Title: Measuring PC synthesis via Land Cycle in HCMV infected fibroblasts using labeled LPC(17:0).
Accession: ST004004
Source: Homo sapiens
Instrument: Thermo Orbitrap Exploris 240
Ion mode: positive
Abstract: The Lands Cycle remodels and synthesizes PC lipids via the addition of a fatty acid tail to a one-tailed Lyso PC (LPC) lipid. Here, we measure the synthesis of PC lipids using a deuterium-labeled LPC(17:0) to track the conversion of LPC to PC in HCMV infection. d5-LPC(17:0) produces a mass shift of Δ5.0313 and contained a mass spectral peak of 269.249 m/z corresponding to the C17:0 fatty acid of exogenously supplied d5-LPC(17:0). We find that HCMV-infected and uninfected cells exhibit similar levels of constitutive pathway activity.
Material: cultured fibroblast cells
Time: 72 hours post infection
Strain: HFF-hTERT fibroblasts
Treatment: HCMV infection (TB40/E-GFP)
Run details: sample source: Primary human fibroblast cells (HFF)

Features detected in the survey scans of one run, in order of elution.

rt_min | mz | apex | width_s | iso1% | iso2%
4.20 | 385.1785 | 1.3e5 | 23 | - | -
4.22 | 361.2738 | 4.4e5 | 24 | 27 | -
4.24 | 546.2566 | 3.2e5 | 24 | - | -
4.25 | 412.3421 | 4.0e5 | 21 | - | -
4.25 | 544.3396 | 2.6e5 | 19 | 35 | -
4.25 | 546.3272 | 1.1e5 | 18 | - | -
4.26 | 524.2746 | 8.1e5 | 23 | 27 | -
4.26 | 548.2748 | 4.1e5 | 23 | 33 | -
4.26 | 356.3524 | 3.4e5 | 20 | - | -
4.27 | 527.2961 | 3.4e5 | 24 | - | -
4.28 | 503.2962 | 4.5e5 | 25 | - | -
4.32 | 520.3949 | 1.3e5 | 11 | - | -
4.33 | 508.3397 | 1.1e6 | 21 | - | -
4.33 | 413.3456 | 1.2e5 | 23 | - | -
4.34 | 512.2751 | 2.9e5 | 21 | - | -
4.34 | 534.2565 | 1.3e5 | 18 | - | -
4.34 | 520.3397 | 1.2e5 | 20 | - | -
4.34 | 372.1594 | 1.2e5 | 13 | - | -
4.35 | 510.2565 | 2.1e5 | 20 | 28 | -
4.36 | 360.3625 | 2.7e5 | 18 | - | -
4.36 | 349.2737 | 1.9e5 | 18 | 24 | -
4.36 | 313.2737 | 1.3e5 | 15 | 22 | -
4.37 | 466.2928 | 8.7e5 | 21 | 23 | 5
4.37 | 490.2928 | 6.3e5 | 20 | 27 | -
4.37 | 513.3711 | 4.6e5 | 18 | 30 | -
4.37 | 509.3432 | 3.1e5 | 21 | - | -
4.37 | 325.2737 | 2.9e5 | 21 | - | -
4.37 | 390.3579 | 2.8e5 | 20 | - | -
4.37 | 344.3159 | 1.5e5 | 20 | 21 | -
4.37 | 600.4680 | 1.2e5 | 13 | 36 | -
4.37 | 399.3580 | 1.0e5 | 14 | - | -
4.37 | 644.4945 | 1.0e5 | 12 | 49 | -
4.37 | 513.2783 | 9.9e4 | 16 | - | -
4.38 | 488.2748 | 4.4e5 | 21 | 27 | -
4.38 | 400.3423 | 2.1e5 | 18 | 27 | -
4.38 | 554.2880 | 1.5e5 | 16 | - | -
4.38 | 416.2947 | 1.2e5 | 12 | - | -
4.38 | 334.3105 | 1.1e5 | 16 | - | -
4.39 | 311.1794 | 2.6e5 | 16 | 27 | -
4.39 | 572.3346 | 1.6e5 | 15 | 36 | -
